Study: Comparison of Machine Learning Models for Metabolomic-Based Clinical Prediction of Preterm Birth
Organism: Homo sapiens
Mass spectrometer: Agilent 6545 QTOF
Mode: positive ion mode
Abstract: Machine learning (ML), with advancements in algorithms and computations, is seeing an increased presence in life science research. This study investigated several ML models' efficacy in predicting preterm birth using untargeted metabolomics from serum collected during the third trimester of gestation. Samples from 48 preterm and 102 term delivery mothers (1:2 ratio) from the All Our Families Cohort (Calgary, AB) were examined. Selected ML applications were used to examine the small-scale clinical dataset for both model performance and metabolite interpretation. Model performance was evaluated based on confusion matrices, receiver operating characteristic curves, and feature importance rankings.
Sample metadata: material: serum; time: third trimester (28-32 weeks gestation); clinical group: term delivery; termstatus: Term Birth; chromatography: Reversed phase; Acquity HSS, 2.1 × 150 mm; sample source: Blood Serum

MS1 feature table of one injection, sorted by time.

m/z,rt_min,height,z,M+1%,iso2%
139.006,5.52,6.9e2,-,-,-
233.075,5.52,1.4e3,-,-,-
282.166,5.52,1.1e3,-,-,-
211.094,5.53,2.5e3,1,11,-
567.333,5.53,2.1e3,1,30,-
191.115,5.53,7.4e2,-,-,-
309.130,5.54,1.3e3,-,-,-
247.093,5.54,6.2e2,-,-,-
156.560,5.54,6.1e2,-,-,-
215.127,5.55,9.1e2,-,-,-
372.237,5.55,7.0e2,-,-,-
154.122,5.56,2.9e3,-,-,-
216.195,5.56,6.6e2,-,-,-
537.286,5.56,7.1e2,-,-,-
297.130,5.57,3.4e3,1,14,-
375.197,5.57,1.2e3,1,37,-
160.991,5.58,2.5e3,-,-,-
241.104,5.58,2.3e3,-,-,-
244.168,5.58,7.2e2,-,-,-
305.098,5.58,6.3e2,-,-,-
202.017,5.59,1.3e3,-,-,-
208.034,5.59,9.2e2,-,-,-
206.114,5.59,1.3e3,-,-,-
329.155,5.59,9.5e2,-,-,-
101.059,5.59,7.5e2,-,-,-
260.164,5.59,6.9e2,-,-,-
311.145,5.60,3.6e3,1,15,-
287.174,5.60,1.1e3,-,-,-
231.170,5.60,8.5e2,-,-,-
197.115,5.61,9.0e2,-,-,-
235.153,5.61,6.3e2,-,-,-
331.150,5.61,1.3e3,-,-,-
345.187,5.62,2.6e3,-,-,-
267.119,5.62,2.4e3,-,-,-
388.231,5.62,2.1e3,1,21,-
237.109,5.62,1.8e3,1,14,-
285.166,5.62,1.8e3,1,15,-
238.142,5.62,6.3e2,-,-,-
313.127,5.62,6.0e2,-,-,-
271.114,5.63,2.6e3,-,-,-
288.194,5.63,7.6e2,-,-,-
213.110,5.64,1.5e3,-,-,-
611.359,5.64,1.2e3,-,-,-
155.106,5.64,7.4e2,-,-,-
191.127,5.64,7.0e2,-,-,-
173.117,5.64,4.3e3,1,10,-
217.081,5.64,2.3e3,-,-,-
275.079,5.64,1.9e3,-,-,-
135.554,5.64,1.8e3,-,-,-
131.001,5.64,1.5e3,-,-,-
109.101,5.64,1.5e3,-,-,-
292.069,5.64,8.9e2,-,-,-
99.080,5.64,8.8e2,-,-,-
172.027,5.64,6.7e2,-,-,-
337.124,5.65,2.9e3,1,17,-
450.273,5.65,1.6e3,-,-,-
210.102,5.65,1.0e3,-,-,-
319.150,5.65,8.1e2,-,-,-
265.140,5.65,2.1e3,-,-,-
307.150,5.65,1.5e3,1,21,-
126.548,5.65,9.9e2,-,-,-
127.112,5.65,7.1e2,-,-,-
419.223,5.66,1.5e3,1,25,-
186.222,5.66,1.5e3,-,-,-
303.119,5.66,8.9e2,-,-,-
162.091,5.66,6.3e2,-,-,-
167.118,5.66,2.2e3,-,-,-
184.073,5.66,6.7e2,-,-,-
339.139,5.66,5.9e2,-,-,-
275.100,5.67,1.7e3,-,-,-
208.130,5.67,1.6e3,-,-,-
273.120,5.67,9.6e2,-,-,-
191.031,5.67,8.9e2,-,-,-
244.262,5.67,7.4e2,-,-,-
266.138,5.67,6.6e2,-,-,-
253.104,5.68,3.2e3,1,12,-
234.112,5.68,2.7e3,-,-,-
122.096,5.68,9.4e2,-,-,-
250.141,5.68,7.6e2,-,-,-
188.106,5.68,6.3e2,-,-,-
356.205,5.68,6.2e2,-,-,-
235.129,5.69,1.1e3,-,-,-
339.186,5.69,7.3e2,-,-,-
416.314,5.69,1.2e3,1,29,-
300.158,5.69,7.0e2,-,-,-
205.132,5.69,6.2e2,-,-,-
205.083,5.70,3.0e3,1,12,-
177.088,5.70,1.1e3,-,-,-
250.112,5.70,7.9e2,-,-,-
655.385,5.70,7.9e2,-,-,-
198.148,5.71,1.8e3,-,-,-
287.175,5.72,9.6e2,-,-,-
207.158,5.73,2.8e3,1,12,66
199.094,5.73,1.2e3,-,-,-
267.156,5.73,9.8e2,-,-,-
271.151,5.73,2.6e3,-,-,-
224.186,5.73,7.0e2,-,-,-
280.164,5.74,9.2e2,-,-,-
232.094,5.75,1.0e3,-,-,-
192.066,5.75,6.3e2,-,-,-
